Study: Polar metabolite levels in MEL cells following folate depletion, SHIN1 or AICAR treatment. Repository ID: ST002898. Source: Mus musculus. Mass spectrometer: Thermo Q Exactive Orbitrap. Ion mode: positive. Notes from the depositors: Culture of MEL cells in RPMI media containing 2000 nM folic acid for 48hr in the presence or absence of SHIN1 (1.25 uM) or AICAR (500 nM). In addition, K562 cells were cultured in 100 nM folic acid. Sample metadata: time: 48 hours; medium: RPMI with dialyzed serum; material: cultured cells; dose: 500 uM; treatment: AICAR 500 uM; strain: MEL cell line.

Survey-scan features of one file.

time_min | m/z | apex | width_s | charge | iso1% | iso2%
4.31 | 227.114 | 4.1e5 | 29 | - | - | -
4.31 | 285.146 | 4.1e5 | 4 | 1 | 5 | -
4.31 | 223.130 | 4.1e5 | 17 | - | - | -
4.31 | 272.125 | 4.0e5 | 6 | - | - | -
4.31 | 225.098 | 4.0e5 | 4 | - | - | -
4.31 | 298.141 | 3.9e5 | 4 | - | - | -
4.31 | 160.061 | 3.9e5 | 34 | - | - | -
4.31 | 143.093 | 3.8e5 | 20 | - | - | -
4.31 | 258.135 | 3.8e5 | 4 | - | - | -
4.31 | 139.062 | 3.8e5 | 19 | - | - | -
4.31 | 186.087 | 3.7e5 | 36 | - | - | -
4.31 | 312.157 | 3.7e5 | 4 | - | - | -
4.31 | 270.146 | 3.7e5 | 5 | - | - | -
4.31 | 250.093 | 3.7e5 | 9 | - | - | -
4.31 | 111.075 | 3.6e5 | 7 | - | - | -
4.31 | 254.125 | 3.6e5 | 4 | - | - | -
4.31 | 168.096 | 3.6e5 | 16 | - | - | -
4.31 | 200.103 | 3.6e5 | 23 | - | - | -
4.31 | 180.023 | 3.5e5 | 24 | - | - | -
4.31 | 255.135 | 3.5e5 | 5 | - | - | -
4.31 | 102.074 | 3.4e5 | 9 | - | - | -
4.31 | 137.090 | 3.4e5 | 11 | - | - | -
4.31 | 258.146 | 3.3e5 | 21 | - | - | -
4.31 | 257.151 | 3.3e5 | 4 | - | - | -
4.31 | 289.141 | 3.3e5 | 15 | - | - | -
4.31 | 287.162 | 3.3e5 | 3 | - | - | -
4.31 | 230.140 | 3.2e5 | 7 | - | - | -
4.31 | 282.146 | 3.2e5 | 4 | - | - | -
4.31 | 290.136 | 3.2e5 | 4 | - | - | -
4.31 | 276.120 | 3.1e5 | 4 | - | - | -
4.31 | 304.151 | 3.1e5 | 4 | - | - | -
4.31 | 291.157 | 3.1e5 | 4 | - | - | -
4.31 | 253.093 | 3.0e5 | 3 | - | - | -
4.31 | 266.125 | 3.0e5 | 4 | - | - | -
4.31 | 284.125 | 2.9e5 | 4 | - | - | -
4.31 | 251.114 | 2.9e5 | 4 | - | - | -
4.31 | 116.071 | 2.9e5 | 33 | - | - | -
4.31 | 279.158 | 2.9e5 | 36 | - | - | -
4.31 | 299.136 | 2.9e5 | 4 | - | - | -
4.31 | 230.114 | 2.8e5 | 7 | - | - | -
4.31 | 253.130 | 2.8e5 | 6 | - | - | -
4.31 | 197.140 | 2.8e5 | 7 | - | - | -
4.31 | 303.157 | 2.8e5 | 4 | - | - | -
4.31 | 91.717 | 2.7e5 | 10 | - | - | -
4.31 | 276.146 | 2.7e5 | 5 | - | - | -
4.31 | 280.140 | 2.7e5 | 4 | - | - | -
4.31 | 339.168 | 2.6e5 | 4 | - | - | -
4.31 | 292.152 | 2.5e5 | 4 | - | - | -
4.31 | 315.167 | 2.5e5 | 4 | - | - | -
4.31 | 247.167 | 2.5e5 | 6 | - | - | -
4.31 | 269.125 | 2.5e5 | 4 | - | - | -
4.31 | 275.162 | 2.5e5 | 4 | - | - | -
4.31 | 268.140 | 2.5e5 | 4 | - | - | -
4.31 | 313.152 | 2.5e5 | 4 | - | - | -
4.31 | 218.066 | 2.5e5 | 14 | - | - | -
4.31 | 293.172 | 2.5e5 | 4 | - | - | -
4.31 | 260.151 | 2.5e5 | 4 | - | - | -
4.31 | 256.093 | 2.5e5 | 4 | - | - | -
4.31 | 303.119 | 2.4e5 | 4 | - | - | -
4.31 | 267.157 | 2.4e5 | 4 | - | - | -
4.31 | 278.136 | 2.4e5 | 4 | - | - | -
4.31 | 330.167 | 2.4e5 | 4 | - | - | -
4.34 | 368.136 | 2.0e6 | 15 | - | - | -
4.34 | 220.082 | 1.7e6 | 27 | - | - | -
4.34 | 302.071 | 1.4e6 | 12 | 1 | 16 | -
4.34 | 148.982 | 5.2e5 | 24 | - | - | -
4.34 | 260.077 | 3.7e5 | 11 | - | - | -
4.34 | 301.075 | 3.7e5 | 11 | - | - | -
4.34 | 385.150 | 3.4e5 | 9 | - | - | -
4.34 | 472.110 | 3.3e5 | 14 | - | - | -
4.34 | 318.167 | 2.5e5 | 4 | - | - | -
4.34 | 257.077 | 6.0e5 | 43 | - | - | -
4.36 | 180.079 | 1.1e6 | 17 | - | - | -
4.36 | 112.039 | 7.2e5 | 20 | - | - | -
4.39 | 139.050 | 7.1e5 | 26 | - | - | -
4.39 | 274.975 | 5.0e5 | 3 | - | - | -
4.39 | 428.120 | 4.8e5 | 7 | - | - | -
4.39 | 290.949 | 3.9e5 | 4 | - | - | -
4.39 | 400.968 | 3.8e5 | 3 | - | - | -
4.39 | 416.942 | 3.6e5 | 4 | - | - | -
4.39 | 331.131 | 3.3e5 | 7 | 1 | 7 | -
4.41 | 96.068 | 5.5e5 | 9 | - | - | -
4.41 | 219.124 | 3.4e5 | 14 | - | - | -
4.41 | 214.109 | 3.3e5 | 17 | - | - | -
4.43 | 234.061 | 3.3e5 | 16 | - | - | -
4.46 | 174.090 | 5.3e5 | 6 | - | - | -
4.46 | 149.095 | 3.8e5 | 10 | - | - | -
4.46 | 111.067 | 3.7e5 | 6 | - | - | -
4.46 | 99.068 | 3.5e5 | 9 | - | - | -
4.46 | 147.079 | 3.4e5 | 9 | - | - | -
4.46 | 71.061 | 3.2e5 | 7 | - | - | -
4.48 | 375.090 | 6.6e5 | 10 | 1 | 6 | -
4.50 | 370.135 | 1.5e6 | 13 | 1 | 12 | -
4.50 | 214.119 | 6.4e5 | 23 | - | - | -
4.50 | 239.064 | 5.5e5 | 14 | - | - | -
4.50 | 814.688 | 5.1e5 | 10 | - | - | -
4.50 | 229.082 | 5.0e5 | 30 | - | - | -
4.50 | 293.135 | 4.8e5 | 27 | - | - | -
4.50 | 321.056 | 3.9e5 | 10 | - | - | -
4.50 | 734.568 | 3.3e5 | 9 | - | - | -
